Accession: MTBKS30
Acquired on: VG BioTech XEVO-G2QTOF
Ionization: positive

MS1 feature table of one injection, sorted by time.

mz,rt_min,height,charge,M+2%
453.260,5.36,9.0e2,-,-
1053.489,5.36,5.8e2,1,-
1107.502,5.36,8.5e2,-,-
175.148,5.36,7.3e2,-,-
1071.503,5.36,6.7e2,-,-
413.209,5.36,6.1e2,-,-
451.243,5.36,9.8e2,-,-
569.238,5.36,5.9e2,-,-
1204.432,5.36,6.5e2,-,-
1187.446,5.36,6.3e2,-,-
550.208,5.36,6.3e2,-,-
501.322,5.36,1.2e3,-,-
739.335,5.37,1.5e3,1,-
203.179,5.37,1.1e3,-,-
201.164,5.37,9.9e2,-,-
1049.472,5.37,9.3e2,-,-
453.263,5.37,7.9e2,-,-
529.191,5.37,1.8e3,-,-
1165.454,5.37,1.4e3,-,-
469.254,5.37,1.2e3,-,-
1106.500,5.37,9.2e2,-,-
469.248,5.37,1.3e3,-,-
444.318,5.37,6.6e2,-,-
1021.579,5.37,5.7e2,1,-
576.300,5.37,1.6e3,-,-
605.368,5.37,7.5e2,1,-
925.335,5.37,1.2e3,-,-
1185.448,5.37,8.9e2,-,-
413.214,5.37,8.9e2,-,-
311.239,5.37,7.2e2,-,-
1148.427,5.37,6.4e2,-,-
329.249,5.38,1.2e3,1,-
785.429,5.38,5.9e2,-,-
1152.473,5.38,5.7e2,-,-
1049.451,5.38,1.5e3,1,21
505.266,5.38,1.2e3,-,-
605.378,5.38,8.0e2,1,-
1042.547,5.38,7.0e2,-,-
566.224,5.38,1.2e3,-,-
329.247,5.38,1.5e3,-,-
1124.496,5.38,1.0e3,-,-
1167.426,5.38,9.1e2,-,-
739.321,5.38,8.3e2,-,-
1043.543,5.38,7.8e2,-,-
1069.468,5.38,6.7e2,-,-
408.298,5.38,5.9e2,-,-
443.315,5.39,1.8e3,-,-
426.308,5.39,6.1e2,-,-
406.282,5.39,5.9e2,-,-
1061.555,5.39,9.9e2,1,29
1147.410,5.39,7.8e2,-,-
1153.467,5.39,8.3e2,-,-
1452.592,5.39,7.8e2,1,-
487.254,5.39,7.2e2,-,-
608.298,5.39,8.9e2,-,-
1023.531,5.39,8.0e2,-,-
1193.948,5.39,6.6e2,-,-
1161.483,5.39,6.5e2,1,-
398.133,5.39,6.2e2,-,-
1042.527,5.39,6.1e2,-,-
1062.545,5.39,6.0e2,1,-
126.099,5.39,1.1e3,-,-
981.598,5.39,1.0e3,1,-
1087.482,5.40,1.8e3,-,-
1453.088,5.40,1.0e3,1,-
1185.471,5.40,7.5e2,1,-
767.381,5.40,1.6e3,-,-
1005.522,5.40,1.5e3,-,-
1087.460,5.40,8.3e2,-,-
586.228,5.40,1.4e3,1,-
1494.072,5.40,8.2e2,-,-
925.343,5.40,7.0e2,-,-
1067.469,5.40,2.0e3,-,-
1201.958,5.40,1.5e3,-,-
567.217,5.40,9.5e2,-,-
483.228,5.40,7.9e2,-,-
1088.488,5.40,5.8e2,-,-
1453.118,5.40,5.7e2,-,-
608.291,5.40,6.1e2,-,-
1461.587,5.40,6.0e2,2,-
1209.494,5.40,5.7e2,-,-
1192.437,5.40,8.4e2,-,-
567.209,5.40,7.6e2,-,-
469.239,5.40,5.7e2,-,-
529.183,5.41,1.2e3,-,-
1288.663,5.41,8.2e2,-,-
1161.976,5.41,7.6e2,1,-
1494.054,5.41,6.9e2,1,-
1050.439,5.41,6.6e2,-,-
1161.502,5.41,6.2e2,-,-
1492.564,5.41,5.8e2,2,-
1185.451,5.41,1.6e3,1,-
1192.954,5.41,1.3e3,2,-
549.204,5.41,1.1e3,-,-
501.321,5.41,9.0e2,1,-
987.512,5.41,8.0e2,-,-
689.356,5.41,7.8e2,-,-
769.400,5.41,6.8e2,-,-
451.242,5.41,6.8e2,-,-
1124.510,5.41,1.3e3,-,-
